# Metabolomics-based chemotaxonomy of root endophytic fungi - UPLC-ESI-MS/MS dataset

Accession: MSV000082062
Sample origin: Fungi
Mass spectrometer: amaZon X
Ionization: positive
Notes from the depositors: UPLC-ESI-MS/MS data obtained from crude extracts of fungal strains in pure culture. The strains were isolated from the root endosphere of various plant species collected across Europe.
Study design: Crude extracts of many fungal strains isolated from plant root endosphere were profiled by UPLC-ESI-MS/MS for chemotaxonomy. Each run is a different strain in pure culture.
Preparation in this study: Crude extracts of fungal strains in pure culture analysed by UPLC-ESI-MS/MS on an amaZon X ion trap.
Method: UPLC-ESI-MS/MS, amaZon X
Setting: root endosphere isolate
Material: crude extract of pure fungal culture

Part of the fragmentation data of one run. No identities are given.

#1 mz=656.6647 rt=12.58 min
m/e  Height
221.1144  11
318.9290  19
375.0128  46
376.0845  26
390.0530  14
393.9654  17
403.2718  33
415.1290  41
421.0398  19
432.9912  14
441.1155  35
457.1484  25
511.1463  14
529.1154  11
542.1154  10
571.4312  46
572.9644  100
574.1151  13
583.2850  12
592.3353  14
596.4276  9
621.3969  10
623.2405  19
629.1487  30
637.4838  31
639.1788  21
639.5883  12
640.2091  20

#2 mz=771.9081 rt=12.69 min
m/e  Height
264.8348  10
339.0559  18
474.9987  7
486.9650  7
489.1834  44
491.1629  8
515.1700  100
516.2166  21
573.3599  7
591.3971  12
599.4658  53
600.5881  7
604.3035  9
607.6162  8
629.1472  9
632.3033  7
643.3107  7
651.3038  8
681.3982  11
686.2299  8
690.7437  9
697.4922  17
711.3354  14
712.5216  8
727.3340  10
729.3367  9
736.3668  10
752.4454  18

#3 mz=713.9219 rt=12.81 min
m/e  Height
433.0645  100
434.0916  28
614.3049  3
695.4650  13

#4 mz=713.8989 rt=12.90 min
m/e  Height
433.0846  100
434.0923  28
695.4047  11
696.3570  4
697.4210  3

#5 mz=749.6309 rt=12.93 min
m/e  Height
284.1469  16
468.1909  24
474.2103  13
476.2755  10
485.0844  14
491.1550  18
492.0666  17
495.3247  18
497.0220  13
509.1158  11
513.1467  10
515.1992  17
516.2579  58
560.8967  12
565.2735  10
568.5541  13
572.4282  14
577.3344  10
606.3934  14
637.1780  15
668.3470  12
675.0535  14
675.3160  14
709.2802  100
715.7404  17
716.4282  16
730.3704  13
732.3895  14

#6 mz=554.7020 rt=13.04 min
m/e  Height
270.1317  100
271.1154  25
283.1663  40
284.2318  32
298.1785  12
299.0515  6
311.0104  11
311.3005  23
316.0204  8
412.0843  15
414.0530  15
429.0533  15
508.2718  8
510.2719  43
536.2087  6
538.5070  24
539.4283  18

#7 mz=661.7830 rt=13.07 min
m/e  Height
217.8964  17
249.9594  10
351.0671  20
365.3033  11
381.1161  12
386.1470  12
388.0531  28
403.1158  10
404.9286  14
405.8030  14
444.3032  12
460.0842  11
477.1785  31
489.0751  17
490.2402  10
495.0749  100
503.3109  18
549.3352  13
551.1551  77
579.1743  32
580.0967  10
584.1157  13
588.0531  10
601.4592  24
602.4905  13
607.1999  57
643.3353  12
644.4918  15

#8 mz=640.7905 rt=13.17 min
m/e  Height
232.0220  4
255.0427  7
268.9906  4
271.9594  3
283.1572  100
284.1855  22
311.0781  14
382.9905  4
451.1173  4
465.2722  3
518.8967  4
595.3845  3
604.3705  8
623.3660  7

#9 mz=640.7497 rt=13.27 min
m/e  Height
254.9907  10
256.1156  10
283.0966  100
284.0713  24
305.1154  13
312.2094  13
347.0538  6
354.1159  11
377.0846  8
414.9619  27
452.7425  8
463.2405  12
469.1776  7
478.2406  8
489.0529  8
517.0587  10
549.5806  15
550.4593  9
558.2413  25
559.2100  24
576.1256  15
594.3512  7
595.3347  18
596.2441  17
604.2087  6
605.3958  18
606.3031  11
622.3962  7

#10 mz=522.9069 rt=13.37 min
m/e  Height
270.1797  82
271.1371  22
274.0860  3
284.3033  4
298.2052  100
299.2392  17
300.1991  6

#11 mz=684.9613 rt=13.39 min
m/e  Height
282.1619  7
630.5494  3
648.4880  8
650.5587  4
666.5991  100
667.6257  50
668.5909  19

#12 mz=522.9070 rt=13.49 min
m/e  Height
176.9592  22
195.1163  20
239.1163  25
252.1781  9
270.1658  100
298.2033  77
378.2408  10
406.1782  22
474.2408  10
476.1447  5

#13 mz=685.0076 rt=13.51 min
m/e  Height
282.2037  6
648.5709  11
649.5570  6
666.6637  100
667.6362  54
668.5775  18

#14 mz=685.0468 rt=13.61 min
m/e  Height
648.5328  6
650.5009  4
666.2042  5
666.6031  100
667.6091  45
668.5576  15

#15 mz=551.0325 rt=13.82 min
m/e  Height
282.8034  7
297.1156  6
298.1982  100
299.2139  19
311.2618  12
338.9902  4
459.1777  5
503.8039  3
521.3356  5
531.2723  7

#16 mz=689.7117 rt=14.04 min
m/e  Height
298.1166  47
311.1150  29
352.8655  38
353.1205  50
409.1468  85
420.2717  100
434.9782  59
447.0533  49
458.0847  56
461.3343  63
505.0843  71
509.3369  37
515.3344  44
517.3661  36
518.1469  43
519.3031  61
531.2725  27
545.2328  32
546.2721  35
549.2407  28
607.3343  52
623.1774  24
643.4903  26
664.3045  37
670.7095  44
671.1812  31
671.3672  36
673.4591  56

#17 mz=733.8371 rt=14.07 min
m/e  Height
272.9279  26
283.0873  52
309.0531  45
311.2774  26
316.0846  29
361.3342  52
424.9592  41
439.8657  40
448.9593  25
453.1162  30
466.1154  57
481.2405  29
491.1180  58
495.2092  35
508.3970  37
536.5219  32
554.3719  57
563.2096  45
573.2719  32
578.1166  41
603.3367  30
635.3348  29
666.4149  36
673.5806  100
685.3653  28
706.3657  66
715.3260  25
717.6467  60

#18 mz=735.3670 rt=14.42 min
m/e  Height
385.0874  31
385.9809  9
386.1365  4
501.2014  91
502.1548  44
503.1314  6
516.9561  5
517.1989  5
518.8728  7
519.1503  58
520.1693  25
520.9800  4
532.8603  3
533.0753  4
616.5218  3
652.2161  3
652.6475  6
653.2973  100
653.7501  6
654.3211  60
655.3795  7
731.6060  6
732.5999  3
733.5639  9

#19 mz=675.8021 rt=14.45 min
m/e  Height
266.7719  12
281.7719  9
283.1470  11
284.8662  14
291.0530  11
323.0217  10
388.9189  73
389.8831  13
392.2094  12
418.9344  30
419.9492  19
437.0294  23
481.0221  9
483.3030  8
494.3657  13
509.1972  14
541.1799  100
542.1465  23
576.3342  9
593.6469  11
595.1471  13
629.2720  8
638.5843  11
645.2145  10
645.4670  11
656.6439  15
657.2164  14
657.6521  12

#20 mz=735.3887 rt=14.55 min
m/e  Height
255.3033  6
264.7094  13
292.1151  10
393.0844  19
410.0535  12
419.9286  14
420.9908  11
427.1477  18
452.9910  8
483.1473  16
501.2416  18
502.2234  26
513.0544  18
519.1804  18
521.2100  7
535.5845  7
611.1152  15
647.6467  10
653.9311  10
654.3266  40
654.9546  7
655.3603  19
663.3972  7
676.1172  32
697.5233  6
701.3993  7
733.1473  15
733.5416  100

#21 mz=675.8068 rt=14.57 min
m/e  Height
218.0419  31
337.0220  30
338.0533  33
349.9280  55
363.0528  25
388.8047  33
407.0215  25
418.9278  27
420.9593  39
424.1154  28
474.2490  23
485.1479  23
493.0221  30
502.1471  21
505.1779  22
517.3072  49
524.3029  29
532.1469  40
541.2072  26
561.5844  44
589.0524  24
593.2335  76
619.2448  45
620.2408  26
656.3034  100
657.3967  31
658.5313  45
659.4392  53

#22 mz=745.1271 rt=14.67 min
m/e  Height
607.2710  16
608.2142  5
663.3687  100
664.3582  42
665.4411  8
675.3478  15
676.2415  4
677.4119  7

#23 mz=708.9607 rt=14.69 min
m/e  Height
607.3699  28
608.3270  14
609.3317  3
663.3995  100
663.6188  12
664.3210  43
665.3318  7

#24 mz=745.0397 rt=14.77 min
m/e  Height
607.2991  14
663.3676  100
664.3461  34
665.3642  8

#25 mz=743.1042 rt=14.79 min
m/e  Height
607.3226  15
608.3320  10
663.3678  100
664.3116  28
665.3239  3

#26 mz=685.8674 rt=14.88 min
m/e  Height
191.9589  30
233.9278  26
371.9905  23
375.0535  23
386.1494  18
391.0861  14
397.0532  24
421.0208  20
421.8719  80
429.3028  26
478.9582  14
515.2090  25
525.3030  55
597.4275  22
605.1781  60
616.4902  36
638.0528  43
640.1468  58
641.1481  62
641.4045  47
655.3972  100
666.5844  54
667.3657  56
668.3336  28
669.4572  11

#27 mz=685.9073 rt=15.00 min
m/e  Height
338.9591  26
347.1459  10
406.2392  19
417.1465  41
422.1451  11
439.4006  17
440.9792  4
451.7102  62
464.9886  12
513.3655  85
515.0171  5
515.2427  100
517.1780  47
542.4595  63
551.2074  13
585.2463  28
587.3342  12
589.2722  22
603.5219  42
640.2723  68
640.4658  38
654.2087  21
666.3967  47
666.6143  62
667.6782  29
668.5178  10
669.5729  4

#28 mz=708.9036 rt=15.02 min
m/e  Height
607.2621  19
608.2944  14
609.3146  4
663.3565  100
664.3186  37
665.3588  7

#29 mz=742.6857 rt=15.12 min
m/e  Height
607.3531  16
608.2538  13
663.4126  100
664.3329  24
664.5425  5
665.1269  4

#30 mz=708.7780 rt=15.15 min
m/e  Height
607.2797  25
608.2607  23
609.3076  9
663.3496  100
664.3400  51
665.4432  9

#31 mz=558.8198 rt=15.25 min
m/e  Height
218.0765  32
234.0452  4
260.0844  9
288.0622  11
289.0464  4
306.0178  19
540.3729  100
541.3272  33
542.3522  7

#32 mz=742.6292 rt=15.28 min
m/e  Height
487.1347  4
538.3167  6
543.2900  4
551.3465  3
552.1811  4
601.4835  3
607.2485  15
608.1317  5
608.3835  5
641.3953  3
662.3039  5
663.3286  100
663.8090  4
663.9896  4
664.3596  31

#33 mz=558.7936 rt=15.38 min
m/e  Height
218.0769  32
234.0577  6
240.9595  3
258.0511  4
260.0978  4
270.0933  3
288.0146  20
289.0837  7
306.0328  22
366.1755  6
540.4196  100
541.3782  52
542.3858  15

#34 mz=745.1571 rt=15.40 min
m/e  Height
330.8342  7
396.1494  13
436.9912  9
463.0529  9
476.1476  6
490.5222  12
511.0848  9
523.9905  9
552.0524  12
570.3967  9
602.4709  12
603.3784  20
604.3846  11
607.2324  18
608.3978  14
609.3139  13
657.4905  9
663.3651  41
664.3523  100
665.3161  41
666.3503  15
683.4282  11
720.9285  9
727.4458  6
728.3033  9
742.4287  8
742.9905  13
743.3638  25

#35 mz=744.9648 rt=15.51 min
m/e  Height
274.8965  18
358.1459  5
390.8654  7
415.3657  11
416.0207  4
463.0841  4
489.2007  11
502.8965  10
543.1783  6
572.3340  18
586.6794  6
600.3044  6
608.2172  31
610.4601  13
619.3340  7
648.3655  11
662.2397  8
663.3513  22
664.3682  100
664.7615  6
665.3016  5
666.3654  8
675.2720  6
676.3652  8
678.5202  5
678.7455  14
698.6158  23
743.3224  18

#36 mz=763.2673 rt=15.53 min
m/e  Height
254.9595  18
267.1157  30
413.1003  35
414.2094  23
482.2099  14
505.0969  28
529.1163  19
530.2039  61
543.2098  26
547.2300  55
548.1213  53
563.3640  36
589.4281  32
592.2091  19
643.4108  17
673.2858  51
676.3033  25
678.7094  14
681.0241  26
681.3930  39
681.5951  18
682.3395  100
684.0440  22
693.4169  36
705.3656  19
719.4285  17
731.5218  22
761.6145  27

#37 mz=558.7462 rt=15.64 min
m/e  Height
175.0533  7
200.8968  24
205.0530  7
216.1465  6
218.0909  35
222.9909  4
231.9590  7
233.1550  5
234.0218  45
235.1468  11
244.1275  12
247.0212  5
257.9280  10
278.0219  6
306.0051  32
307.0328  22
380.0777  3
404.0533  11
406.2191  15
431.3345  4
434.1470  15
444.1159  11
472.1780  9
485.3972  6
513.1783  15
539.4902  8
540.4006  100
541.3667  9

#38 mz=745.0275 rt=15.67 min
m/e  Height
270.8027  6
289.8657  4
325.8898  7
344.8033  5
415.0529  8
463.0474  16
473.0222  4
489.0844  7
543.2588  11
546.3656  5
553.3353  14
562.1299  6
587.2715  4
608.0878  4
645.0541  8
661.2095  11
662.3968  4
663.2293  16
663.9871  19
664.2557  100
664.7976  15
665.3552  20
666.1786  7
678.4905  8
700.7104  18
725.3348  5
726.6782  7
743.2838  14

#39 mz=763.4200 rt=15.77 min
m/e  Height
561.2892  7
663.4340  3
680.7523  3
681.3845  100
682.3442  57
683.3782  13
684.3854  7

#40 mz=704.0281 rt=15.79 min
m/e  Height
228.8343  3
262.9560  22
388.8033  3
390.9024  4
391.0464  4
419.0020  64
420.0234  13
421.0462  6
435.0925  5
525.1254  4
551.4908  4
569.2288  100
569.6663  3
570.2448  22
620.0527  4
621.3882  15
628.5902  3
634.4600  3
686.2545  7

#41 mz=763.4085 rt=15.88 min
m/e  Height
251.8661  3
278.9047  7
283.0215  4
377.1471  7
465.1469  4
537.1783  5
561.2848  6
621.4556  6
647.3034  3
664.4307  3
680.4928  6
681.0214  5
681.3394  21
681.6185  12
682.3673  100
683.4170  18
683.7809  6
684.3372  8
761.4280  3

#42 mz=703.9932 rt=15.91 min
m/e  Height
241.0692  17
242.7718  22
264.0217  15
266.9590  13
280.9595  22
282.0514  9
283.0981  45
309.1472  20
339.0218  32
349.0531  27
379.1786  20
406.0845  15
418.9256  37
419.9904  14
445.2720  23
502.0259  18
563.5533  29
569.2326  100
569.3938  33
570.1639  77
570.4493  46
576.9901  15
614.4589  12
621.3030  27
634.6788  18
685.6473  14
686.2716  18
702.1785  12

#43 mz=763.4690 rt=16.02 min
m/e  Height
260.9913  11
278.9903  13
326.1467  30
331.8084  18
436.0219  16
438.9277  12
443.1154  12
480.1505  22
482.0577  22
491.0222  12
542.3344  26
589.2718  19
621.3637  49
621.5941  29
638.4597  13
648.3031  12
663.1155  11
663.4620  20
681.4317  47
681.8976  45
682.1248  52
682.3405  68
683.2798  100
693.5548  14
719.4284  13
741.5217  22
744.5531  16
745.5222  21

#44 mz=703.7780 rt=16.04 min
m/e  Height
283.3032  19
337.0950  7
349.9577  6
379.2041  4
464.1741  4
503.2719  30
505.1414  4
515.1804  17
541.2353  4
547.2363  4
563.3532  100
564.3336  18
569.2408  50
574.3364  11
590.3643  15
622.2456  30
623.3394  38
637.6777  20
650.4279  25
658.3967  41
664.6151  13
675.2719  26
686.3708  32
686.5985  10
687.5179  4

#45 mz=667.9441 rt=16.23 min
m/e  Height
557.1514  5
586.3613  35
587.3184  100
588.2873  20
648.3138  8
666.4172  6

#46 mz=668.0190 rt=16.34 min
m/e  Height
419.1387  28
419.9904  12
436.1463  9
478.0547  14
509.1190  8
531.1453  5
539.5841  8
586.2545  12
587.2043  100
587.5728  22
587.7452  19
588.4282  19
588.7491  11
595.2761  18
604.0867  16
650.6156  15
651.6419  3
666.4001  8

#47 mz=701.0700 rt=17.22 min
m/e  Height
282.1575  7
646.4843  8
648.6252  5
664.3485  6
664.5825  10
665.5017  6
666.6102  6
681.4435  4
682.5804  100
682.7141  12
683.6290  65
684.6440  15

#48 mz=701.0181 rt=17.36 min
m/e  Height
282.1873  4
424.2055  3
646.5812  4
646.7618  4
647.6841  4
664.5128  20
665.3518  7
682.6127  100
683.5874  62
684.2725  4
684.5742  13

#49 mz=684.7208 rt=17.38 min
m/e  Height
281.9611  11
282.1939  9
299.9919  6
383.7096  4
423.2449  8
428.1161  4
440.1475  3
648.4361  4
649.7779  6
661.1467  4
666.5912  100
667.2939  3
667.6231  81
668.6102  11

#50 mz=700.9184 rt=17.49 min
m/e  Height
266.2113  4
310.1154  5
573.0847  3
664.4212  12
664.6211  7
665.5964  7
681.5312  4
682.6239  100
683.6213  42
684.5766  9
